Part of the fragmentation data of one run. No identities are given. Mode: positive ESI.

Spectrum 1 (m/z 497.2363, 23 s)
70-100%: 497.235 | 10-30%: 136.940 218.943 316.921 | 0-10%: 234.917 300.947 332.896 398.923 414.902

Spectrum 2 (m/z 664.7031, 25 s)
70-100%: 664.710 | 30-70%: 566.756 | 10-30%: 112.895 114.893 268.831 270.829 276.904 292.877 294.873 468.780 484.725 500.696 500.865 508.769 | 0-10%: 136.940 218.944 278.898 320.712 426.762 524.741 582.691 582.899

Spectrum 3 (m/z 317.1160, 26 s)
70-100%: 136.940 | 30-70%: 218.943 317.115 | 10-30%: 234.917

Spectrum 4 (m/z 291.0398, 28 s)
70-100%: 291.041 | 0-10%: 55.057 96.922 112.895 135.003 150.976 167.084 167.098 192.905 192.965 208.980 209.006 231.057 231.078 231.102 273.117 273.192

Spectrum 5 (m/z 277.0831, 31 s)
70-100%: 277.086 | 10-30%: 112.895 | 0-10%: 96.925 136.939 157.049 196.117 203.084 216.996 219.170 221.116 232.056 235.164 235.200 259.180

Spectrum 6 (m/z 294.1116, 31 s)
70-100%: 294.113 | 30-70%: 276.103 | 10-30%: 103.056 157.047 161.096 234.091 | 0-10%: 57.073 112.894 114.895 139.005 203.088 203.105 206.096 221.115 234.104 235.167 238.143 259.174 277.127 277.170 277.183 277.235

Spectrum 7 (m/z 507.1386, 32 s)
70-100%: 425.137 | 10-30%: 507.140

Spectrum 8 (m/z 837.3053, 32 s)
70-100%: 425.138 451.136 | 30-70%: 453.167 | 10-30%: 454.173 837.315 | 0-10%: 423.166 423.208 437.206 451.176 455.170

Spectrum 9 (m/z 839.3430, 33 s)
70-100%: 453.167 | 30-70%: 425.136 | 10-30%: 839.341

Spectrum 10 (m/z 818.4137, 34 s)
70-100%: 415.213 | 30-70%: 387.181 432.240 | 10-30%: 119.085 404.209 818.416 | 0-10%: 281.137

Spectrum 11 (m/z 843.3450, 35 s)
70-100%: 455.170 456.171 | 30-70%: 453.169 457.172 843.351 | 10-30%: 427.139 428.141 429.142 454.171 | 0-10%: 426.144

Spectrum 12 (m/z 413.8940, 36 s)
70-100%: 119.082 285.132 354.020 | 30-70%: 88.108 133.066 263.151 325.982 373.168 397.237 | 10-30%: 135.002 219.175 343.280 361.268 396.282 397.199 | 0-10%: 83.049 85.064 147.116

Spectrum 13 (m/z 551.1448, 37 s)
70-100%: 453.168 | 10-30%: 551.139

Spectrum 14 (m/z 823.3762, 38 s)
70-100%: 437.195 | 30-70%: 823.370 | 10-30%: 409.162

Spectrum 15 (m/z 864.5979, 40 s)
70-100%: 415.213 453.168 | 30-70%: 416.213 417.219 432.233 433.237 | 10-30%: 119.083 431.201 434.244 451.147 451.161 454.170 864.592 | 0-10%: 135.079 263.131 282.142 297.133 432.202 437.195 449.229 450.175 450.307

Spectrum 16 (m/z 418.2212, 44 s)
70-100%: 418.222 | 30-70%: 119.086 120.089 | 0-10%: 108.091 121.093 122.093 133.064 135.080 136.085 137.086 249.110 267.124 282.144 283.147 284.145 298.124 400.212

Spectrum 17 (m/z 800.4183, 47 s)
70-100%: 415.212 | 30-70%: 369.183 432.239 800.418 | 10-30%: 386.210 | 0-10%: 119.085 281.138 313.119

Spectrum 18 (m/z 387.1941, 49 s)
70-100%: 331.130 387.195 | 30-70%: 314.124 370.185 | 10-30%: 175.016 | 0-10%: 231.080 275.068 313.119

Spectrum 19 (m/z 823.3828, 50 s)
70-100%: 437.195 823.381 | 30-70%: 409.170 | 10-30%: 455.171 | 0-10%: 453.165 454.173

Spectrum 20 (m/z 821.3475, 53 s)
70-100%: 407.183 437.194 453.168 | 0-10%: 407.135

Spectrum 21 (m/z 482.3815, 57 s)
70-100%: 429.339 447.349 465.357 | 30-70%: 482.378 | 10-30%: 279.233 401.339 411.327 419.354 | 0-10%: 305.247 383.334 387.331 393.314 405.341 422.217

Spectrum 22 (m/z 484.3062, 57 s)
70-100%: 484.307 | 30-70%: 88.112 | 10-30%: 403.356 413.342 431.350 449.363 467.375 | 0-10%: 100.113 371.336 385.351 389.339

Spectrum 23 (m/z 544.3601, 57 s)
70-100%: 544.356 | 10-30%: 88.113 | 0-10%: 88.074 129.102 130.098 184.072 185.079 186.076 261.111 277.220 457.253 457.286 471.131 484.273 487.124 488.113 489.135 526.326 527.187 527.274 527.395

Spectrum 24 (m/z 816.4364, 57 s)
70-100%: 415.214 | 30-70%: 251.127 385.204 402.230 432.239 816.435 | 0-10%: 119.086 133.064 281.143 295.123 419.188 420.189

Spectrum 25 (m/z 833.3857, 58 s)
70-100%: 419.182 | 30-70%: 437.193 833.392 | 10-30%: 435.157

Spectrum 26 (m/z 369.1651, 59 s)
70-100%: 173.096 | 30-70%: 133.065 145.101 219.098 | 10-30%: 158.072 278.087 313.121 352.166 | 0-10%: 105.068 159.077 159.122 171.112 201.127 219.111 227.045 266.986 275.271 301.149 309.168 313.107 351.200 351.304

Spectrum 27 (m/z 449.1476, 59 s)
70-100%: 449.154 | 30-70%: 337.021 393.086 | 10-30%: 413.348 431.355 | 0-10%: 59.061 133.067 163.012 260.994 389.331 389.352 395.328 403.358 432.245

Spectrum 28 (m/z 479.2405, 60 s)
70-100%: 479.242 | 10-30%: 419.186 | 0-10%: 397.127 425.355 437.195 438.198 462.219 477.723

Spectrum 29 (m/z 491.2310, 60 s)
70-100%: 491.234 | 10-30%: 59.061 432.223 | 0-10%: 104.104 280.121 301.213 327.138 340.188 368.964 387.244 431.220 437.340 455.335 455.357 455.373 473.365 489.654

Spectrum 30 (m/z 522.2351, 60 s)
70-100%: 449.150 | 30-70%: 505.221 522.243 | 10-30%: 393.087 | 0-10%: 105.069 337.022 385.161

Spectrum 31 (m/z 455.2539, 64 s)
70-100%: 455.253 | 30-70%: 59.063 | 0-10%: 419.355

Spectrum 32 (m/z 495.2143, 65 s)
70-100%: 495.214 | 30-70%: 184.072 | 10-30%: 185.076 477.319 | 0-10%: 104.108 124.998

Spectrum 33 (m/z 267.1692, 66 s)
70-100%: 98.984 | 30-70%: 155.047 267.172 | 10-30%: 164.952 211.109 | 0-10%: 80.971 115.072 249.213

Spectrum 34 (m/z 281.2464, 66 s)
70-100%: 150.027 151.027 | 30-70%: 149.023 281.247 | 10-30%: 207.092 | 0-10%: 57.072 81.071 95.084 107.085 121.031 122.032 123.038 123.115 133.066 205.081 235.241 245.225 263.240

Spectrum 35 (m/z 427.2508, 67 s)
70-100%: 59.062 | 10-30%: 88.115 119.086 344.979 | 0-10%: 344.954 383.184 385.177 395.180 410.330

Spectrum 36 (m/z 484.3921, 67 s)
70-100%: 467.367 484.386 | 30-70%: 403.358 431.354 449.364 | 10-30%: 88.112 327.203 413.344 | 0-10%: 133.085 177.112 291.237 389.343 421.375

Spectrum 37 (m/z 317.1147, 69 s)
70-100%: 317.114 | 30-70%: 282.250 | 10-30%: 300.262 | 0-10%: 95.084 236.249 246.231 254.252 256.964 264.242 281.254

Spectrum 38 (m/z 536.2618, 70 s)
70-100%: 519.237 | 30-70%: 501.392 536.264 | 10-30%: 105.071 279.121 393.087 399.180 449.149 483.384 519.406 | 0-10%: 133.064 223.171 277.218 281.047 369.269 405.297 465.366 519.140

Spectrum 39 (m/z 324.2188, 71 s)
70-100%: 324.223 | 30-70%: 149.024 279.153 307.211 | 10-30%: 271.132 279.091 307.171 307.239 | 0-10%: 104.989 113.061 119.088 153.128 195.098 205.082 265.160 289.158 289.218

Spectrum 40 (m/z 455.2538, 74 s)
70-100%: 455.255 | 30-70%: 59.062 | 0-10%: 119.085 397.214 401.344 419.350

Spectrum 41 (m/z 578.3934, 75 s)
70-100%: 520.342 | 10-30%: 184.074 578.397 | 0-10%: 502.330

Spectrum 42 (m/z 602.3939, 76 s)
70-100%: 544.342 | 10-30%: 184.073 602.393 | 0-10%: 526.331

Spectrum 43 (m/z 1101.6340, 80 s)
70-100%: 1101.633 | 10-30%: 558.296 582.295 | 0-10%: 499.221 523.224 542.316 566.328

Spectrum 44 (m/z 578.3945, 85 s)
70-100%: 520.341 | 10-30%: 184.073 578.395 | 0-10%: 502.331

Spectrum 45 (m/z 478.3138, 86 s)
70-100%: 337.275 | 30-70%: 460.283 | 0-10%: 306.280

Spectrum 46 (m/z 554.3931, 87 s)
70-100%: 496.341 | 30-70%: 184.073 | 10-30%: 554.391

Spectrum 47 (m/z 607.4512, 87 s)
70-100%: 520.342 | 0-10%: 184.073 502.330 549.332

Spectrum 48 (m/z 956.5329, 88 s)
70-100%: 542.322 | 30-70%: 956.534 | 10-30%: 518.324 | 0-10%: 483.250

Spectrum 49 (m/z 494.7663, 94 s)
70-100%: 477.349 477.406 | 30-70%: 184.075 459.346 476.307 | 10-30%: 104.106 124.999 492.342 | 0-10%: 95.084

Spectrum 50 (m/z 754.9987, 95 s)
70-100%: 496.341 518.322 | 10-30%: 459.249 754.993 | 0-10%: 184.073 478.329 497.347 519.322

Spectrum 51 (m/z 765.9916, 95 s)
70-100%: 518.323 | 10-30%: 459.250 519.327 765.990

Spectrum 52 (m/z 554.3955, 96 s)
70-100%: 496.341 | 10-30%: 184.074 554.396 | 0-10%: 478.331

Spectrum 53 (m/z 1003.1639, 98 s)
70-100%: 1003.160 | 30-70%: 991.674 992.677 | 10-30%: 496.338 | 0-10%: 497.344 518.322 519.323 993.682

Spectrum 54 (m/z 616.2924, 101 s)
70-100%: 616.295 | 30-70%: 518.323 534.297 | 10-30%: 459.251 475.224 513.193 557.162 | 0-10%: 104.108 262.081 453.175 556.267

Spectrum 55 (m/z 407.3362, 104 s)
70-100%: 133.085 149.024 239.151 | 30-70%: 129.101 207.028 215.048 240.104 | 10-30%: 89.062 184.070 217.053 346.019 347.260 390.305 | 0-10%: 86.103 104.100 162.950

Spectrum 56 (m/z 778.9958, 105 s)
70-100%: 518.323 | 30-70%: 544.340 779.001 | 10-30%: 459.249 | 0-10%: 485.263 519.332

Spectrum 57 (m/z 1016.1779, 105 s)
70-100%: 1016.166 | 30-70%: 544.339 | 10-30%: 496.336 518.325 519.326 522.366 545.339 | 0-10%: 104.106 460.267 520.331 534.304 546.342 547.345 560.313 568.339 956.518 991.679 991.728 992.704 1013.652 1013.686 1014.656

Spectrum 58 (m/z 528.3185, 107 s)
70-100%: 469.291 | 10-30%: 104.107 387.286 | 0-10%: 339.289 425.265 478.330 510.302 511.403

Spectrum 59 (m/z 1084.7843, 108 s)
70-100%: 544.338 1084.777 | 0-10%: 485.263 545.340

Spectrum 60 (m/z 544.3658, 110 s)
70-100%: 485.266 | 10-30%: 104.107 | 0-10%: 146.982 339.291

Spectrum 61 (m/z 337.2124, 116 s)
70-100%: 59.062 319.194 | 30-70%: 151.095 337.213 | 10-30%: 152.099 170.994 279.097 320.291 | 0-10%: 89.060 124.990 148.988 153.019 185.006

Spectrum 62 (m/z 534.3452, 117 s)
70-100%: 534.344 | 30-70%: 475.272 | 10-30%: 517.258 | 0-10%: 104.107 119.085 263.129 329.300 474.269

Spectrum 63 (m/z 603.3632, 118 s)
70-100%: 325.210 | 30-70%: 603.368 | 10-30%: 301.141

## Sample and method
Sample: run type: pooled QC
Dataset: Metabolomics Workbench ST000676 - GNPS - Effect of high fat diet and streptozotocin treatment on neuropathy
